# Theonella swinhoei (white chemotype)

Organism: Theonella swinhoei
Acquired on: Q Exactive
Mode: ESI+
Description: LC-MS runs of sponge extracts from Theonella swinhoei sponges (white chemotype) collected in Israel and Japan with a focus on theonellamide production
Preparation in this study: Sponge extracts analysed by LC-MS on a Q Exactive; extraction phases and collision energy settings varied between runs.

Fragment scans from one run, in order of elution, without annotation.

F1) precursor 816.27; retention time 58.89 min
175.1329 -- 999
184.0733 -- 239
223.0631 -- 231
225.0427 -- 401
233.1745 -- 551
239.0947 -- 309
264.2681 -- 220
278.2839 -- 346
285.0092 -- 421
286.0096 -- 102
291.2165 -- 137
299.0613 -- 708
300.0619 -- 179
301.0592 -- 94
307.2627 -- 220
344.9755 -- 126
355.0695 -- 278
356.0705 -- 101
359.0280 -- 330
360.0292 -- 103
505.3365 -- 100
737.5011 -- 94

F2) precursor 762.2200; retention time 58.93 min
167.0553 -- 160
184.0732 -- 999
225.0426 -- 186
239.0946 -- 216
240.0955 -- 93
241.0918 -- 88
285.0075 -- 106
287.0062 -- 76
299.0613 -- 754
300.0618 -- 428
301.0588 -- 512
302.0590 -- 115
344.9745 -- 141
345.9756 -- 113
346.9735 -- 166
355.0693 -- 76
357.0670 -- 84
359.0279 -- 341
360.0283 -- 266
361.0259 -- 378
362.0263 -- 116
417.0343 -- 105

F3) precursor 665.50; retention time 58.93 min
149.1323 -- 72
163.1481 -- 34
177.1636 -- 458
189.1636 -- 226
257.2267 -- 35
259.2417 -- 999
260.2454 -- 146
261.2554 -- 69
299.0619 -- 35
359.0284 -- 266
361.2733 -- 748
362.2765 -- 192
363.2884 -- 579
389.2668 -- 63
391.2806 -- 32
439.2034 -- 112
495.2655 -- 318
496.2705 -- 161
551.3297 -- 89
555.3939 -- 91
647.5036 -- 99
649.5215 -- 110

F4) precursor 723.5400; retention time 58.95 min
157.1223 -- 471
175.1328 -- 999
176.1361 -- 118
184.0733 -- 335
223.0635 -- 632
225.0426 -- 427
233.1744 -- 456
239.0947 -- 242
297.2567 -- 107
299.0612 -- 317
311.2942 -- 159
359.0305 -- 97
389.2501 -- 109
447.2914 -- 200
460.4048 -- 238
472.3995 -- 376
495.2653 -- 266
500.3956 -- 142
505.3347 -- 180
563.3771 -- 187
621.4171 -- 200
679.4590 -- 170

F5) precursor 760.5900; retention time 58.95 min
167.0554 -- 176
184.0733 -- 999
221.0841 -- 77
225.0427 -- 235
239.0946 -- 260
240.0957 -- 70
281.0501 -- 87
285.0084 -- 151
286.0094 -- 57
299.0612 -- 995
300.0618 -- 354
301.0589 -- 237
344.9752 -- 227
345.9757 -- 101
346.9733 -- 77
355.0692 -- 125
359.0279 -- 541
360.0284 -- 246
361.0258 -- 204
415.0361 -- 127
416.0381 -- 70
417.0333 -- 57

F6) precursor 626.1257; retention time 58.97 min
133.0860 -- 34
149.0232 -- 67
157.1222 -- 187
159.1378 -- 39
173.1171 -- 22
175.1328 -- 423
176.1362 -- 46
225.0424 -- 30
227.2003 -- 999
233.1743 -- 176
234.1784 -- 25
251.1846 -- 24
280.2633 -- 24
291.2159 -- 35
294.2785 -- 56
309.2264 -- 24
313.2729 -- 23
389.2496 -- 42
447.2916 -- 58
505.3338 -- 60
563.3766 -- 61
621.4180 -- 59

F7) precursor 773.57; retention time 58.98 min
168.0774 -- 21
175.1328 -- 68
177.1637 -- 79
184.0733 -- 999
185.0771 -- 31
189.1634 -- 24
191.1427 -- 86
257.2259 -- 112
258.2303 -- 35
259.2420 -- 114
260.2440 -- 34
285.0089 -- 41
299.0610 -- 28
355.0686 -- 30
359.0252 -- 22
361.2733 -- 118
362.2788 -- 25
363.2878 -- 86
377.2639 -- 35

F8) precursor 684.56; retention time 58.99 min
149.1324 -- 74
157.1223 -- 78
163.1482 -- 77
175.1330 -- 209
177.1637 -- 811
178.1673 -- 146
189.1637 -- 352
190.1668 -- 70
233.1744 -- 107
255.2318 -- 130
259.2418 -- 999
260.2453 -- 241
261.2574 -- 142
309.2784 -- 133
361.2733 -- 575
362.2772 -- 194
363.2885 -- 470
364.2927 -- 109
460.4066 -- 74
555.3965 -- 85
647.5022 -- 76
649.5168 -- 83

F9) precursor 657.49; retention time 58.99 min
157.1222 -- 451
159.1378 -- 105
173.1175 -- 58
175.1328 -- 999
176.1360 -- 110
215.1637 -- 49
225.0422 -- 51
227.2003 -- 492
228.2034 -- 81
233.1747 -- 447
234.1779 -- 49
251.1849 -- 54
291.2160 -- 98
309.2266 -- 59
339.2893 -- 50
341.3052 -- 132
367.2686 -- 68
389.2504 -- 68
447.2934 -- 96
505.3329 -- 92
563.3750 -- 122
621.4164 -- 116

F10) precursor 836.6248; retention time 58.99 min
175.1329 -- 999
184.0733 -- 639
225.0426 -- 135
233.1747 -- 530
285.0096 -- 102
291.2157 -- 135
299.0616 -- 161
307.2634 -- 148
355.0683 -- 85
359.0275 -- 95
367.2667 -- 81
389.2506 -- 82
447.2925 -- 146
505.3337 -- 150
563.3755 -- 174
621.4193 -- 175
679.4597 -- 176
687.4987 -- 149
688.4997 -- 78
689.5109 -- 87
737.5017 -- 213
795.5427 -- 171

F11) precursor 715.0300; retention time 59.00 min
157.1222 -- 25
162.1124 -- 21
175.1329 -- 57
227.2003 -- 59
233.1742 -- 30
474.4150 -- 999
475.4184 -- 498
476.4212 -- 108
712.6440 -- 360

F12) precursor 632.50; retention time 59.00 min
157.1223 -- 108
165.0911 -- 72
175.1329 -- 268
227.1430 -- 305
228.1463 -- 54
233.1745 -- 102
277.0856 -- 211
278.0891 -- 52
279.1013 -- 329
280.1048 -- 69
282.1975 -- 268
283.2051 -- 999
284.2086 -- 231
333.1481 -- 390
334.1518 -- 124
335.1631 -- 151
338.2600 -- 193
339.2665 -- 181
340.2706 -- 41
389.2101 -- 167
390.2130 -- 68
394.3229 -- 48

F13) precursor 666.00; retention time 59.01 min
149.1324 -- 96
157.1222 -- 72
163.1480 -- 73
175.1331 -- 166
177.1637 -- 456
189.1637 -- 198
259.2418 -- 999
260.2453 -- 149
261.2573 -- 97
269.2260 -- 76
359.0276 -- 70
361.2733 -- 679
362.2768 -- 161
363.2887 -- 689
439.2028 -- 141
440.2057 -- 78
495.2654 -- 311
496.2688 -- 197
551.3292 -- 69
555.3958 -- 198
647.5016 -- 82
649.5172 -- 109

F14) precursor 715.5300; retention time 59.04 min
157.1223 -- 50
162.1123 -- 22
175.1328 -- 123
227.2003 -- 147
233.1745 -- 66
474.4156 -- 813
475.4182 -- 999
476.4207 -- 240
477.4232 -- 36
712.6448 -- 136
713.6477 -- 653

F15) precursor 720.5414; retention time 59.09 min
157.1223 -- 269
159.1380 -- 61
168.0783 -- 112
173.1179 -- 51
175.1329 -- 720
176.1364 -- 72
184.0733 -- 999
185.0771 -- 60
227.2005 -- 57
233.1745 -- 391
234.1781 -- 52
291.2137 -- 82
307.2632 -- 64
367.2692 -- 56
389.2501 -- 72
447.2924 -- 122
505.3343 -- 130
563.3769 -- 131
621.4169 -- 135
622.4220 -- 52
679.4600 -- 138
680.4620 -- 60

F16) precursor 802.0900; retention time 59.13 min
168.0785 -- 42
175.1330 -- 255
184.0734 -- 999
185.0770 -- 70
196.0734 -- 69
223.0638 -- 46
225.0427 -- 98
227.1991 -- 44
233.1747 -- 114
239.0945 -- 48
285.0089 -- 46
299.0614 -- 110
307.2628 -- 76
359.0282 -- 82
413.2659 -- 110
447.2928 -- 41
505.3343 -- 48
563.3770 -- 52
621.4189 -- 52
679.4605 -- 54
737.5024 -- 59
795.5432 -- 59

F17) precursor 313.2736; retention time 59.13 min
55.0551 -- 118
57.0344 -- 257
57.0707 -- 999
59.0500 -- 103
67.0550 -- 150
69.0706 -- 394
71.0863 -- 793
81.0705 -- 394
83.0862 -- 460
85.1018 -- 440
89.0603 -- 264
91.0547 -- 311
95.0861 -- 547
97.1017 -- 238
109.1016 -- 322
121.0652 -- 208
123.1171 -- 138
130.1591 -- 286
149.0232 -- 135
161.0959 -- 115
225.0430 -- 118
313.2742 -- 185

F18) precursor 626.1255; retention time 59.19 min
133.0860 -- 33
149.0231 -- 38
157.1223 -- 176
159.1382 -- 41
175.1329 -- 404
176.1360 -- 44
225.0436 -- 23
227.2004 -- 999
233.1747 -- 163
234.1783 -- 25
251.1849 -- 27
280.2640 -- 36
291.2165 -- 33
294.2792 -- 23
309.2273 -- 21
367.2695 -- 22
389.2502 -- 45
447.2931 -- 56
505.3356 -- 41
563.3778 -- 46
621.4155 -- 67
622.4224 -- 28

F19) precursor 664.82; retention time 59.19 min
157.1224 -- 165
175.1329 -- 362
177.1638 -- 189
189.1640 -- 77
233.1744 -- 161
259.2418 -- 424
260.2451 -- 84
269.2257 -- 48
359.0282 -- 51
361.2735 -- 372
362.2761 -- 71
363.2883 -- 103
383.1397 -- 73
439.2030 -- 366
440.2069 -- 119
495.2657 -- 999
496.2691 -- 380
497.2721 -- 88
551.3294 -- 159
552.3328 -- 96
563.3812 -- 60
647.5034 -- 58

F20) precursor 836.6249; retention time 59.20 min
175.1329 -- 284
177.1636 -- 52
184.0733 -- 999
185.0768 -- 84
222.0886 -- 56
225.0426 -- 52
233.1745 -- 170
259.2420 -- 61
285.0089 -- 38
291.2159 -- 43
299.0614 -- 67
307.2629 -- 74
355.0697 -- 37
363.2890 -- 70
411.3616 -- 146
447.2919 -- 42
505.3354 -- 56
563.3751 -- 51
621.4175 -- 61
679.4590 -- 64
737.5028 -- 66
795.5410 -- 71

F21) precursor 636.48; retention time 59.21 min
133.0860 -- 94
149.0231 -- 63
157.1223 -- 456
159.1379 -- 88
173.1176 -- 65
175.1329 -- 999
176.1364 -- 105
233.1746 -- 451
234.1774 -- 62
251.1851 -- 70
283.2628 -- 457
291.2133 -- 88
309.2272 -- 82
311.2941 -- 431
327.0778 -- 453
328.0807 -- 97
367.2678 -- 71
447.2937 -- 74
453.2187 -- 302
454.2227 -- 100
579.3588 -- 104
621.4175 -- 64

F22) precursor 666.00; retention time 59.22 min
149.1324 -- 93
151.1481 -- 47
157.1223 -- 56
175.1329 -- 139
177.1637 -- 304
189.1639 -- 154
205.1950 -- 59
257.2260 -- 52
259.2418 -- 652
260.2453 -- 60
261.2576 -- 119
359.0284 -- 112
361.2738 -- 258
362.2769 -- 62
363.2889 -- 999
364.2920 -- 91
391.2851 -- 58
439.2038 -- 116
440.2070 -- 58
495.2661 -- 282
496.2688 -- 161
649.5181 -- 130

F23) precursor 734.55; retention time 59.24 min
157.1223 -- 88
159.1377 -- 24
168.0784 -- 27
175.1329 -- 214
176.1364 -- 20
184.0733 -- 999
185.0768 -- 61
225.0431 -- 21
227.2001 -- 45
233.1745 -- 100
291.2165 -- 32
309.2267 -- 20
389.2497 -- 21
447.2941 -- 27
505.3334 -- 38
563.3754 -- 33
621.4181 -- 39
679.4573 -- 31

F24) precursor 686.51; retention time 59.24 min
149.0231 -- 95
149.1323 -- 102
151.1481 -- 108
157.1222 -- 184
165.1637 -- 123
175.1328 -- 416
177.1636 -- 803
178.1669 -- 147
179.1798 -- 107
189.1636 -- 363
205.1950 -- 136
233.1746 -- 181
259.2416 -- 796
260.2449 -- 251
261.2574 -- 296
262.2600 -- 87
361.2729 -- 327
362.2752 -- 97
363.2886 -- 999
364.2924 -- 307
365.2994 -- 91
649.5193 -- 146

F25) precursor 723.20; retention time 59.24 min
157.1222 -- 449
159.1378 -- 95
175.1328 -- 999
176.1362 -- 129
184.0733 -- 664
233.1744 -- 511
251.1846 -- 79
297.2574 -- 123
299.2574 -- 88
309.2264 -- 77
313.2737 -- 178
363.2887 -- 79
389.2509 -- 82
447.2921 -- 97
472.4003 -- 267
495.2636 -- 166
505.3318 -- 113
537.4885 -- 92
551.3283 -- 106
563.3765 -- 101
621.4225 -- 113
679.4605 -- 109

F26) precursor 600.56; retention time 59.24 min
135.1165 -- 37
137.1326 -- 69
151.1480 -- 43
157.1222 -- 124
175.1328 -- 272
233.1747 -- 102
296.2941 -- 44
299.2573 -- 40
313.2732 -- 999
314.2757 -- 233
325.2729 -- 117
327.2888 -- 769
328.2919 -- 184
436.3106 -- 49
447.2907 -- 43
454.3206 -- 93
505.3332 -- 39
563.3752 -- 41
563.5004 -- 79
564.5067 -- 44
565.5179 -- 275
566.5225 -- 120

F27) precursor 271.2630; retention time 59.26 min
55.0551 -- 168
57.0707 -- 999
59.0500 -- 104
67.0550 -- 132
69.0706 -- 400
71.0863 -- 919
81.0705 -- 247
83.0861 -- 478
85.1017 -- 503
89.0603 -- 290
93.0704 -- 194
95.0860 -- 331
97.0653 -- 104
97.1016 -- 220
103.0758 -- 280
107.0859 -- 166
109.1015 -- 210
117.0913 -- 112
121.0650 -- 332
121.1013 -- 148
123.1170 -- 104
135.1168 -- 120

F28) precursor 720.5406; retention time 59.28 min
157.1223 -- 169
159.1381 -- 43
168.0784 -- 37
175.1329 -- 465
176.1363 -- 43
184.0733 -- 999
185.0770 -- 62
227.1999 -- 31
233.1747 -- 242
234.1779 -- 38
251.1854 -- 42
291.2134 -- 43
297.2576 -- 36
313.2735 -- 34
389.2502 -- 54
447.2925 -- 86
505.3352 -- 77
535.2441 -- 63
563.3762 -- 96
621.4176 -- 95
679.4593 -- 100
680.4659 -- 33

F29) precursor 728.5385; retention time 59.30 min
157.1223 -- 361
168.0784 -- 503
175.1330 -- 999
176.1363 -- 103
184.0733 -- 109
233.1746 -- 522
236.1488 -- 108
251.1067 -- 112
291.2161 -- 116
299.0616 -- 111
307.2630 -- 159
309.2786 -- 109
389.2513 -- 121
447.2922 -- 175
474.4174 -- 917
475.4206 -- 409
488.3936 -- 133
505.3340 -- 165
563.3753 -- 170
621.4188 -- 163
679.4602 -- 156
726.6572 -- 464

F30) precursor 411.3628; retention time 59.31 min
57.0707 -- 474
67.0550 -- 249
69.0706 -- 512
71.0863 -- 443
81.0705 -- 496
83.0861 -- 588
85.1018 -- 245
93.0704 -- 312
95.0861 -- 626
97.1016 -- 731
105.0702 -- 286
107.0859 -- 444
109.1015 -- 999
119.0857 -- 389
121.1014 -- 377
123.1169 -- 279
133.1014 -- 424
135.1169 -- 458
145.1008 -- 291
147.1168 -- 601
151.1118 -- 450
411.3618 -- 872

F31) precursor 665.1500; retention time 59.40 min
149.1324 -- 79
157.1222 -- 98
175.1329 -- 222
177.1636 -- 292
189.1637 -- 130
205.1950 -- 55
233.1743 -- 101
259.2417 -- 701
261.2572 -- 113
361.2735 -- 243
363.2888 -- 999
383.1401 -- 86
391.2842 -- 66
439.2029 -- 350
440.2060 -- 126
495.2657 -- 826
496.2687 -- 344
497.2718 -- 81
551.3283 -- 177
552.3316 -- 87
607.3911 -- 93
649.5187 -- 170

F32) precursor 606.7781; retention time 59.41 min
133.0862 -- 43
135.1169 -- 43
149.1325 -- 40
157.1223 -- 178
175.1330 -- 395
176.1363 -- 41
233.1746 -- 158
276.2685 -- 99
278.2840 -- 258
290.2841 -- 405
291.2876 -- 93
292.2988 -- 54
294.2788 -- 999
304.2994 -- 91
306.2792 -- 54
308.2945 -- 58
323.2578 -- 39
325.2733 -- 150
447.2928 -- 49
505.3347 -- 51
563.3760 -- 46
573.4872 -- 78

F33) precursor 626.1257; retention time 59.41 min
133.0860 -- 35
149.0233 -- 54
157.1223 -- 151
159.1379 -- 33
175.1329 -- 342
176.1363 -- 35
227.2004 -- 999
233.1745 -- 146
234.1782 -- 21
251.1850 -- 23
280.2633 -- 83
291.2160 -- 32
309.2264 -- 24
313.2734 -- 50
356.3156 -- 36
367.2687 -- 22
389.2508 -- 34
447.2929 -- 55
505.3344 -- 56
515.3650 -- 21
563.3763 -- 51
621.4181 -- 55

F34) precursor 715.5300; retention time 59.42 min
157.1223 -- 130
159.1379 -- 31
175.1329 -- 321
176.1365 -- 32
227.2003 -- 428
228.2039 -- 49
233.1745 -- 145
291.2157 -- 31
307.2628 -- 37
447.2929 -- 38
460.3524 -- 53
462.3708 -- 91
474.4153 -- 839
475.4184 -- 999
476.4213 -- 248
477.4225 -- 37
505.3347 -- 47
563.3769 -- 44
621.4181 -- 45
679.4593 -- 46
712.6441 -- 125
713.6476 -- 633

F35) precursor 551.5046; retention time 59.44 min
55.0551 -- 68
57.0343 -- 168
57.0707 -- 241
59.0500 -- 999
60.0533 -- 47
67.0550 -- 126
69.0706 -- 217
71.0863 -- 209
81.0705 -- 312
83.0862 -- 215
85.1018 -- 133
87.0446 -- 179
89.0603 -- 67
95.0861 -- 336
97.1017 -- 160
99.0809 -- 76
109.1016 -- 197
111.1173 -- 49
115.0757 -- 83
117.0913 -- 153
123.1171 -- 100
137.1326 -- 41

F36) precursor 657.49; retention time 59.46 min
157.1223 -- 423
159.1380 -- 75
173.1172 -- 62
175.1329 -- 999
176.1364 -- 98
227.2004 -- 511
228.2039 -- 75
233.1746 -- 429
234.1782 -- 61
291.2164 -- 81
294.2798 -- 80
309.2258 -- 68
313.2733 -- 110
341.3039 -- 68
389.2497 -- 72
447.2915 -- 84
505.3310 -- 80
543.3956 -- 139
544.3964 -- 67
549.4866 -- 97
563.3770 -- 77
621.4205 -- 93

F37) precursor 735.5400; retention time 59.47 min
157.1223 -- 130
159.1379 -- 31
168.0785 -- 65
175.1329 -- 339
176.1362 -- 33
184.0733 -- 999
185.0768 -- 68
225.0428 -- 28
227.2003 -- 68
233.1746 -- 151
255.2315 -- 28
257.2472 -- 173
291.2164 -- 33
307.2630 -- 41
313.2730 -- 49
447.2918 -- 33
472.3986 -- 39
505.3345 -- 33
551.5037 -- 32
563.3769 -- 28
621.4178 -- 35
679.4621 -- 42

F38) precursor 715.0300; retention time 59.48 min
157.1222 -- 117
159.1382 -- 33
175.1328 -- 292
176.1362 -- 28
225.0427 -- 22
227.2003 -- 293
233.1743 -- 141
291.2156 -- 39
447.2906 -- 24
456.3671 -- 25
460.3509 -- 29
460.4085 -- 83
461.4026 -- 30
462.3738 -- 36
474.4155 -- 999
475.4191 -- 474
476.4222 -- 91
505.3360 -- 36
563.3771 -- 27
621.4208 -- 38
679.4635 -- 29
712.6450 -- 402

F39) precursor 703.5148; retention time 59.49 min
157.1223 -- 371
159.1377 -- 70
168.0783 -- 120
175.1329 -- 999
176.1364 -- 118
227.2001 -- 114
233.1744 -- 507
234.1780 -- 86
291.2154 -- 119
307.2632 -- 98
389.2501 -- 139
447.2925 -- 203
479.1797 -- 72
505.3337 -- 229
535.2417 -- 321
536.2444 -- 121
563.3761 -- 233
564.3789 -- 83
621.4171 -- 225
622.4214 -- 102
679.4593 -- 257
680.4645 -- 72

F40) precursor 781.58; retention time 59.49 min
175.1329 -- 241
176.1361 -- 24
184.0733 -- 288
227.2004 -- 26
233.1745 -- 100
243.1747 -- 24
257.2472 -- 134
258.2513 -- 26
291.2163 -- 24
307.2633 -- 25
389.2497 -- 29
393.3508 -- 30
411.3617 -- 999
412.3651 -- 430
413.2649 -- 44
413.3685 -- 78
447.2947 -- 43
505.3345 -- 41
563.3785 -- 42
621.4159 -- 38
679.4576 -- 48
737.5032 -- 48

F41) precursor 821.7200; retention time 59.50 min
175.1329 -- 40
184.0733 -- 181
233.1744 -- 21
255.2314 -- 37
261.2574 -- 27
273.2572 -- 21
283.2628 -- 96
284.2668 -- 23
311.2942 -- 32
393.3513 -- 30
411.3618 -- 999
412.3650 -- 323
413.3688 -- 44

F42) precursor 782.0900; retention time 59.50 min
175.1329 -- 285
176.1367 -- 35
184.0733 -- 372
227.2007 -- 35
233.1745 -- 128
257.2474 -- 136
258.2510 -- 37
261.2576 -- 29
299.0616 -- 35
307.2622 -- 35
389.2513 -- 69
393.3483 -- 43
411.3617 -- 999
412.3650 -- 517
413.2688 -- 39
413.3684 -- 94
447.2917 -- 78
505.3336 -- 74
563.3767 -- 83
621.4180 -- 83
679.4587 -- 96
737.5018 -- 102

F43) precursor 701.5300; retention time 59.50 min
157.1223 -- 377
159.1379 -- 99
175.1329 -- 999
176.1363 -- 88
227.2003 -- 278
233.1746 -- 472
291.2160 -- 123
307.2633 -- 78
389.2496 -- 108
447.2929 -- 165
460.4048 -- 160
461.4048 -- 181
474.4156 -- 197
475.4190 -- 220
505.3347 -- 195
535.2427 -- 284
563.3770 -- 180
621.4168 -- 215
679.4601 -- 191
699.4756 -- 234
699.6302 -- 279
699.9762 -- 217

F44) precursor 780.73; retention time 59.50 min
173.1323 -- 24
175.1330 -- 567
176.1366 -- 31
184.0733 -- 330
227.2010 -- 29
233.1740 -- 277
257.2477 -- 91
261.2566 -- 30
291.2145 -- 26
299.0600 -- 25
309.2272 -- 35
389.2503 -- 25
411.3617 -- 999
412.3653 -- 426
413.3702 -- 61
447.2908 -- 24
495.2657 -- 92
551.3292 -- 27
563.3741 -- 26
621.4151 -- 32
679.4523 -- 34
737.5004 -- 99

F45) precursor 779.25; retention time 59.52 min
175.1331 -- 160
184.0733 -- 228
185.0770 -- 26
233.1744 -- 78
243.1742 -- 22
257.2473 -- 113
261.2573 -- 28
273.2573 -- 29
291.2162 -- 26
382.3687 -- 32
393.3505 -- 24
411.3618 -- 999
412.3652 -- 295
413.2661 -- 24
447.2940 -- 25
505.3362 -- 26
679.4590 -- 28
737.5023 -- 27

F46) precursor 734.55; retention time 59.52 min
157.1223 -- 100
159.1377 -- 25
168.0783 -- 157
175.1329 -- 271
176.1364 -- 25
184.0733 -- 999
185.0769 -- 54
227.2001 -- 49
233.1745 -- 118
234.1783 -- 20
291.2169 -- 26
389.2512 -- 22
447.2922 -- 28
472.3996 -- 31
505.3352 -- 30
563.3760 -- 22
621.4144 -- 35
679.4605 -- 32

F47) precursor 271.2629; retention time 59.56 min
55.0551 -- 216
57.0707 -- 999
59.0499 -- 127
67.0550 -- 125
69.0706 -- 416
71.0863 -- 891
81.0705 -- 275
83.0861 -- 647
85.1018 -- 456
89.0603 -- 314
93.0704 -- 197
95.0861 -- 337
97.0653 -- 107
97.1016 -- 218
101.0965 -- 142
103.0758 -- 251
107.0859 -- 167
109.1016 -- 219
117.0913 -- 119
121.0651 -- 353
121.1014 -- 159
135.1169 -- 125

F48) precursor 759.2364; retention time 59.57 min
157.1224 -- 35
167.0556 -- 27
175.1329 -- 111
184.0733 -- 999
185.0768 -- 38
225.0427 -- 43
227.2001 -- 49
233.1745 -- 55
239.0948 -- 53
259.2419 -- 20
285.0093 -- 39
299.0613 -- 145
300.0618 -- 47
301.0595 -- 22
344.9758 -- 25
355.0697 -- 55
356.0709 -- 23
359.0279 -- 101
360.0291 -- 40
361.0269 -- 23
363.2888 -- 26

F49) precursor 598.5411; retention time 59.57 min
57.0343 -- 166
57.0707 -- 59
59.0499 -- 999
67.0550 -- 38
69.0706 -- 65
71.0863 -- 59
81.0705 -- 99
83.0861 -- 76
85.1018 -- 33
87.0446 -- 147
95.0860 -- 93
97.0653 -- 30
97.1016 -- 56
99.0808 -- 68
109.1015 -- 58
115.0756 -- 89
117.0913 -- 149
123.1170 -- 29
175.1328 -- 29
278.2834 -- 30
313.2731 -- 45
354.3361 -- 40

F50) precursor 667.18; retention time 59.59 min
149.1324 -- 64
151.1474 -- 66
163.1480 -- 58
165.1636 -- 64
175.1333 -- 88
177.1637 -- 259
179.1789 -- 56
189.1634 -- 95
191.1786 -- 55
205.1946 -- 64
259.2416 -- 566
260.2453 -- 102
261.2570 -- 177
359.0281 -- 119
361.2734 -- 148
363.2885 -- 999
364.2914 -- 219
365.3032 -- 61
391.2816 -- 56
555.3975 -- 97
556.3989 -- 51
649.5192 -- 114

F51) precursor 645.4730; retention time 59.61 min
135.1169 -- 76
157.1223 -- 392
159.1379 -- 87
173.1173 -- 59
175.1329 -- 999
176.1363 -- 102
177.1634 -- 68
227.2002 -- 77
233.1745 -- 425
234.1776 -- 62
251.1851 -- 65
259.2418 -- 82
291.2161 -- 102
313.2732 -- 102
367.2690 -- 63
389.2504 -- 103
447.2920 -- 151
505.3342 -- 169
537.4869 -- 63
563.3760 -- 154
621.4169 -- 167
622.4222 -- 52

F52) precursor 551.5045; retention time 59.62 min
55.0551 -- 82
57.0343 -- 163
57.0707 -- 337
59.0499 -- 999
60.0533 -- 42
67.0549 -- 159
69.0706 -- 268
71.0863 -- 300
81.0704 -- 436
83.0861 -- 264
85.1017 -- 180
87.0446 -- 177
95.0860 -- 491
97.1016 -- 172
99.0808 -- 75
109.1015 -- 282
111.1171 -- 52
115.0756 -- 78
117.0912 -- 137
121.1014 -- 41
123.1170 -- 131
137.1325 -- 52

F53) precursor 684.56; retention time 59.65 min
149.1324 -- 101
151.1480 -- 113
157.1222 -- 185
163.1478 -- 100
165.1636 -- 109
175.1328 -- 411
177.1636 -- 661
178.1668 -- 89
179.1793 -- 102
189.1636 -- 285
205.1950 -- 144
233.1744 -- 178
259.2417 -- 881
260.2451 -- 181
261.2573 -- 360
361.2732 -- 289
363.2886 -- 999
364.2917 -- 246
555.3959 -- 208
556.3984 -- 101
649.5193 -- 156
679.4591 -- 89

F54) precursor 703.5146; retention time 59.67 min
157.1222 -- 379
159.1379 -- 86
168.0783 -- 68
175.1328 -- 999
176.1363 -- 102
227.2003 -- 116
233.1745 -- 487
234.1777 -- 67
251.1848 -- 58
291.2151 -- 109
297.2561 -- 56
307.2631 -- 90
309.2265 -- 63
389.2501 -- 136
447.2920 -- 197
505.3341 -- 218
563.3761 -- 196
564.3826 -- 76
621.4178 -- 227
622.4225 -- 71
679.4597 -- 236
680.4618 -- 93

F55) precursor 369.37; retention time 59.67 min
91.0579 -- 337
101.0602 -- 20
111.0443 -- 33
129.0546 -- 57
167.0551 -- 35
257.2465 -- 20
266.9985 -- 35
268.9777 -- 130
285.0091 -- 999
299.0613 -- 93
303.0194 -- 35
339.0378 -- 22
355.0691 -- 176

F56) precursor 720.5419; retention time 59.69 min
157.1223 -- 357
159.1379 -- 94
168.0783 -- 90
175.1329 -- 999
176.1363 -- 101
184.0733 -- 847
233.1745 -- 524
291.2133 -- 121
299.2578 -- 80
307.2628 -- 92
309.2782 -- 96
313.2733 -- 117
389.2502 -- 128
447.2923 -- 168
472.3991 -- 164
505.3340 -- 189
537.4874 -- 181
563.3769 -- 195
579.5330 -- 118
621.4174 -- 203
679.4590 -- 209
680.4650 -- 76

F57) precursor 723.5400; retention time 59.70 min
157.1223 -- 417
159.1380 -- 99
175.1329 -- 999
176.1361 -- 107
184.0731 -- 249
233.1744 -- 436
291.2149 -- 115
297.2576 -- 172
307.2626 -- 117
363.2885 -- 96
367.2688 -- 78
389.2503 -- 118
447.2917 -- 181
460.3984 -- 263
472.4001 -- 312
473.4017 -- 87
495.2653 -- 158
505.3348 -- 180
537.4892 -- 97
563.3748 -- 188
621.4171 -- 179
679.4614 -- 191

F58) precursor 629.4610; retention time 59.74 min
175.1329 -- 493
176.1364 -- 41
227.2004 -- 999
228.2037 -- 187
233.1745 -- 266
251.1848 -- 36
291.2161 -- 63
299.2574 -- 40
309.2265 -- 37
313.2735 -- 162
314.2763 -- 38
325.2736 -- 39
327.2890 -- 49
367.2690 -- 33
447.2931 -- 36
505.3347 -- 39
537.4871 -- 56
551.5034 -- 135
552.5071 -- 60
565.5191 -- 102
566.5231 -- 40
621.4174 -- 42

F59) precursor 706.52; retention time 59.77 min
149.1324 -- 66
157.1222 -- 329
159.1381 -- 85
175.1329 -- 850
176.1362 -- 95
184.0732 -- 999
185.0771 -- 60
193.1584 -- 89
227.2001 -- 123
233.1743 -- 358
291.2151 -- 91
297.2568 -- 66
299.0605 -- 88
307.2627 -- 102
327.0773 -- 62
338.3401 -- 68
389.2505 -- 69
447.2917 -- 106
505.3348 -- 89
563.3751 -- 110
621.4175 -- 112
679.4590 -- 124

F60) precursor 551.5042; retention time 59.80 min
55.0551 -- 110
57.0343 -- 189
57.0707 -- 389
59.0499 -- 999
67.0550 -- 214
69.0706 -- 350
71.0862 -- 361
81.0705 -- 623
83.0861 -- 319
85.1018 -- 234
87.0446 -- 163
95.0860 -- 625
96.0893 -- 72
97.1017 -- 207
99.0809 -- 80
109.1015 -- 374
115.0757 -- 67
117.0913 -- 134
121.1013 -- 87
123.1170 -- 164
282.2784 -- 85
296.2935 -- 78

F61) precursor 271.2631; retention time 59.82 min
55.0551 -- 183
57.0707 -- 999
67.0550 -- 149
69.0707 -- 432
71.0863 -- 893
81.0705 -- 290
83.0862 -- 490
85.1018 -- 493
89.0603 -- 333
93.0704 -- 226
95.0861 -- 349
96.0811 -- 115
97.1017 -- 243
103.0758 -- 258
107.0860 -- 220
109.1015 -- 248
117.0914 -- 125
121.0651 -- 444
121.1014 -- 159
123.1171 -- 113
135.1170 -- 139
187.9278 -- 137

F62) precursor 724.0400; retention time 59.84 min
157.1223 -- 286
159.1380 -- 65
175.1329 -- 695
176.1363 -- 77
184.0733 -- 109
233.1746 -- 299
297.2577 -- 135
307.2632 -- 75
331.2090 -- 70
363.2895 -- 90
389.2503 -- 169
447.2931 -- 250
460.3995 -- 999
461.4023 -- 281
472.4000 -- 309
473.4023 -- 101
474.4200 -- 187
495.2650 -- 159
505.3350 -- 216
563.3766 -- 187
621.4183 -- 211
679.4593 -- 240

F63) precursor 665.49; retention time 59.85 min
149.1325 -- 66
157.1223 -- 124
175.1329 -- 288
177.1637 -- 249
189.1635 -- 98
233.1742 -- 114
259.2417 -- 561
261.2574 -- 109
359.0279 -- 76
361.2736 -- 145
363.2888 -- 999
383.1407 -- 74
439.2027 -- 306
440.2058 -- 124
495.2655 -- 699
496.2688 -- 323
499.3337 -- 110
505.3337 -- 58
551.3293 -- 116
552.3314 -- 71
555.3958 -- 507
649.5195 -- 149
